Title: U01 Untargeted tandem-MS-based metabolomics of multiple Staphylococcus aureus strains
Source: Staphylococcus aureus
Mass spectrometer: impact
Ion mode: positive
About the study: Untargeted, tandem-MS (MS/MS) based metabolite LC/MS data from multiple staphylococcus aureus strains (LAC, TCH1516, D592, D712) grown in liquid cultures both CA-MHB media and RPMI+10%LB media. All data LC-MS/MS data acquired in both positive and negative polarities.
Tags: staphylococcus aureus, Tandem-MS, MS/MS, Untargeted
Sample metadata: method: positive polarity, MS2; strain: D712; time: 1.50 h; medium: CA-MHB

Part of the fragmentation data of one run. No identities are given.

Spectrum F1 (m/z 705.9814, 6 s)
373.9695 5
400.9572 4
428.7284 4
506.7835 4
517.9937 5
602.0183 12
603.0278 4
622.0421 4
643.9525 4
644.0131 100
645.0018 14
705.9776 30

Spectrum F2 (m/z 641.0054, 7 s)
218.8891 19
292.9243 28
310.1355 20
367.9892 21
475.0090 26
538.0034 29
582.0272 48
602.0254 100

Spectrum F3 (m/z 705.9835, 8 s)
84.0771 5
418.8504 4
451.0097 5
602.0218 14
603.0329 4
644.0075 100
645.0170 12
646.0103 5
685.9775 7
705.9836 26

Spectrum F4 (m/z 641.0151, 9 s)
282.9023 23
326.9511 21
356.8986 22
364.9405 22
373.9562 20
394.9733 22
408.0230 26
450.9561 20
503.0858 28
517.9980 28
540.0010 30
561.9954 22
602.0235 100
602.1242 22
603.0468 37
616.9958 24

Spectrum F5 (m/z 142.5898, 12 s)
81.0400 8
83.0583 12
84.0796 16
91.0531 5
93.0429 18
94.0532 5
95.0459 4
110.0702 100
111.0531 4
115.0558 4
130.0855 4

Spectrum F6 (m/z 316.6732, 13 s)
152.0684 3
169.0931 100
170.0969 13
191.0760 99
192.0793 5

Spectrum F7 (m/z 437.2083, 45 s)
86.0950 6
110.0698 60
111.0734 3
130.0856 4
136.0747 59
137.0767 5
141.0647 4
156.0759 100
157.0784 6
169.0630 3
185.0911 5
203.1023 84
204.1049 6
207.1135 17
247.1554 5
269.1609 6
391.2086 6
419.2051 4

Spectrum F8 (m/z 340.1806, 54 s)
110.0701 100
111.0708 7
130.0490 15
147.0756 14
155.0922 56
158.0920 7
186.0872 10
221.1048 19
227.1027 10
244.1309 10
248.1138 9
249.0978 29
260.1129 12
266.1248 62
267.1246 9
287.1259 14
288.1104 43
289.1088 7
305.1346 40
306.1329 11
323.1474 43
324.1518 8

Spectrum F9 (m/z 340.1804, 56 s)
110.0701 100
111.0721 6
130.0493 17
147.0764 12
155.0922 54
176.0828 8
186.0880 8
221.1038 14
227.1023 15
244.1284 14
248.1137 14
249.0985 36
260.1143 14
266.1246 63
267.1271 10
287.1250 16
288.1099 48
289.1100 8
305.1360 44
306.1245 10
323.1461 47
324.1493 8

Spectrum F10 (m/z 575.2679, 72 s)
129.0643 11
133.0598 49
171.0764 6
197.1290 15
198.0875 14
199.0714 5
203.1379 7
215.1389 21
216.0977 16
225.1236 6
226.0827 9
241.0816 12
243.1340 7
244.0930 100
245.0953 12
310.1061 6
328.1133 7
345.1436 6
356.1092 17
373.1349 54
374.1396 10
486.2194 9

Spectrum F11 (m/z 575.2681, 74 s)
129.0656 7
133.0599 33
171.0773 7
197.1271 11
198.0866 12
215.1383 13
216.0968 19
217.1339 6
226.0807 10
241.0843 6
243.1353 8
244.0925 100
245.0936 11
245.1286 7
258.1077 7
328.1158 9
345.1433 6
356.1118 13
373.1355 46
374.1379 9
428.2112 14
486.2200 9

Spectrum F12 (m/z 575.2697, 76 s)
129.0653 8
133.0599 40
197.1278 17
198.0887 16
215.1398 22
216.0985 15
217.1336 20
226.0835 10
226.1191 8
241.0822 8
243.1355 11
244.0931 100
245.0883 8
245.1274 17
331.1600 17
345.1369 8
356.1090 17
373.1363 57
428.2126 26
459.1882 8
486.2167 11
573.2852 10

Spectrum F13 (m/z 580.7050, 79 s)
130.0488 20
133.0587 5
147.0764 13
156.1009 8
183.1494 6
185.0581 10
199.0707 7
201.1229 100
202.1263 9
217.0805 4
227.0680 6
228.0979 5
229.1170 15
245.0763 9
254.1135 6
256.0953 6
262.1042 16
264.0999 6
282.1091 7
286.1391 5
426.1592 5
573.2184 5

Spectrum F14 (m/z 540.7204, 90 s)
86.0962 6
130.0479 18
133.0605 6
141.1030 6
147.0757 19
156.1034 10
171.0759 7
181.0602 10
185.0563 15
189.0874 6
199.0722 11
201.1237 100
202.1284 10
217.0852 9
227.0676 10
229.1198 12
244.0985 7
245.0784 13
256.0924 12
262.1018 13
286.1396 7
300.1178 8

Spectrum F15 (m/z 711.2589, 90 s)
167.0810 21
199.1069 12
227.1033 30
229.1177 8
250.1182 8
296.1241 55
297.1305 8
321.1562 34
326.1734 10
344.1818 67
345.1860 14
349.1508 24
368.0870 9
413.2027 100
414.2082 19
450.2009 9
478.1942 25
595.2723 31
596.2728 12
613.2830 26
614.2877 11
711.2572 22

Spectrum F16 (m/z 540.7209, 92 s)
102.0536 9
130.0485 18
133.0618 6
147.0758 13
156.1002 10
171.0752 6
185.0565 13
189.0849 4
199.0711 14
201.1231 100
202.1258 7
217.0814 8
227.0652 7
229.1178 18
244.0914 4
245.0780 14
256.0922 8
262.1037 17
274.1016 5
286.1400 9
310.1037 4
433.1638 4

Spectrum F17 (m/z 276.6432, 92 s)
82.0632 3
84.0427 3
93.0430 4
110.0693 100
111.0715 9
128.0695 4
139.0835 4
143.1182 4
156.0725 5
166.0594 3
167.0780 6
169.1323 7
170.1355 3
176.0820 3
178.1320 4
181.1090 6
185.0937 11
209.1019 5
223.1523 3
227.1128 13
234.1230 3
245.1389 3

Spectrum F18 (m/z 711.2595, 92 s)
139.0863 12
167.0814 26
199.1077 10
227.1032 33
229.1165 10
296.1252 62
297.1241 10
321.1547 39
326.1702 11
344.1804 60
345.1822 12
349.1518 31
413.2035 100
414.2062 27
450.2014 10
478.1918 25
484.2412 8
577.2647 9
595.2689 38
613.2831 28
614.2839 16
711.2596 17

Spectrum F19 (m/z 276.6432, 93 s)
82.0636 4
83.0606 3
86.0959 5
93.0448 6
94.0491 4
110.0690 100
111.0737 8
128.0701 3
139.0844 7
143.1182 7
156.0738 6
167.0795 12
169.1330 8
170.1390 4
178.1355 5
185.0916 8
195.0776 4
209.1038 5
213.0869 5
223.1550 8
227.1142 13
234.1242 3

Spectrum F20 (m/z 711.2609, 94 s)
139.0847 10
167.0812 15
227.1026 26
229.1177 14
296.1247 64
321.1546 34
326.1685 12
344.1820 60
345.1820 14
349.1519 24
350.1512 10
413.2043 100
414.2052 20
450.2015 10
478.1943 26
479.2007 10
484.2367 9
595.2723 39
596.2826 9
613.2835 29
614.2805 11
711.2603 19

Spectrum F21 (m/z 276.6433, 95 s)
84.0427 4
95.0600 3
110.0697 100
111.0724 8
128.0698 3
139.0859 9
143.1190 4
156.0729 5
167.0795 10
169.1320 3
181.1084 3
185.0911 11
227.1139 13

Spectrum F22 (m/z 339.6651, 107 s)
110.0693 5
130.0477 7
147.0770 5
165.0775 5
189.0776 8
190.0606 23
193.0723 9
217.0725 18
218.0572 7
227.1026 4
235.0824 100
236.0840 9
244.1325 3
259.0870 5
294.1205 9
304.1046 46
305.1053 7
322.1159 21
323.1161 3

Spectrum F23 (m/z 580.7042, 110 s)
102.0533 8
130.0483 44
147.0760 38
185.0549 26
199.0723 14
201.1236 100
202.1280 14
217.0821 9
227.0668 15
228.0981 19
229.1189 21
245.0794 20
256.0944 21
262.1053 23
285.1483 8
286.1015 9
325.1136 14
343.1282 11
355.1590 11
426.1593 12
484.2010 13
571.2400 8

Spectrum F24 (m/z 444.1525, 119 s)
84.0427 53
102.0519 35
110.0681 19
129.1032 20
130.0496 100
142.0862 33
144.0644 26
147.0763 45
171.1141 19
173.1260 29
177.0833 15
183.1473 16
195.0769 19
199.0680 17
201.1139 28
229.1559 69
241.0842 62
244.1663 15
258.1069 15
284.1136 15
342.1168 23
422.1359 18

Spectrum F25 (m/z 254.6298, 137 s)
84.0434 5
86.1034 3
93.0440 8
95.0594 4
110.0704 100
111.0736 11
120.0810 5
136.0841 4
143.1168 5
166.0632 6
210.1099 4
227.1117 10
245.1465 6

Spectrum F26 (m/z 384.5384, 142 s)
101.0700 16
110.0701 100
155.0915 51
183.1492 17
199.1074 8
207.1243 23
208.1089 9
209.0921 7
217.1181 24
221.1025 7
229.1550 7
235.1189 36
237.1267 20
248.1142 9
249.0984 30
259.1356 38
266.1250 85
267.1277 12
300.1445 9
315.1534 17
345.1690 10
363.1778 38

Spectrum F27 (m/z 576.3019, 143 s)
110.0704 16
155.0920 17
183.1497 7
207.1235 5
217.1184 80
218.1217 7
235.1189 33
249.0986 10
259.1362 14
266.1241 39
267.1273 6
314.1714 100
315.1716 20
363.1775 41
364.1799 6
391.1721 6
405.7228 7
419.7205 10
428.2132 7
500.2355 16
545.3196 6
573.3148 12

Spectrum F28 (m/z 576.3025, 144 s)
101.0703 6
110.0699 19
155.0919 16
183.1489 7
195.1136 6
217.1183 80
218.1216 9
235.1190 38
249.0982 12
259.1360 15
266.1250 42
267.1284 6
314.1709 100
315.1660 17
363.1777 40
364.1811 7
391.1723 7
405.7237 8
419.7196 11
428.2132 7
500.2368 13
573.3134 13

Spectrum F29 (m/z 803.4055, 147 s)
110.0702 4
155.0900 4
195.1145 4
215.1385 16
217.1185 23
235.1187 4
266.1245 12
314.1714 100
315.1730 19
363.1782 13
405.7213 5
419.7204 16
420.2226 7
468.2483 9
468.7455 4
500.2354 4
573.3156 9
576.3031 77
576.8049 49
577.3059 19
577.8066 4
628.2949 12

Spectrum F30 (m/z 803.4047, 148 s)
215.1390 31
217.1185 29
229.1191 6
235.1202 5
266.1249 14
314.1714 100
315.1728 19
346.1963 4
363.1790 15
405.7249 5
419.7195 20
420.2246 11
455.2105 5
468.2464 6
468.7456 4
500.2412 5
573.3129 11
576.3026 76
576.8035 54
577.3033 20
628.2946 12
629.2985 4
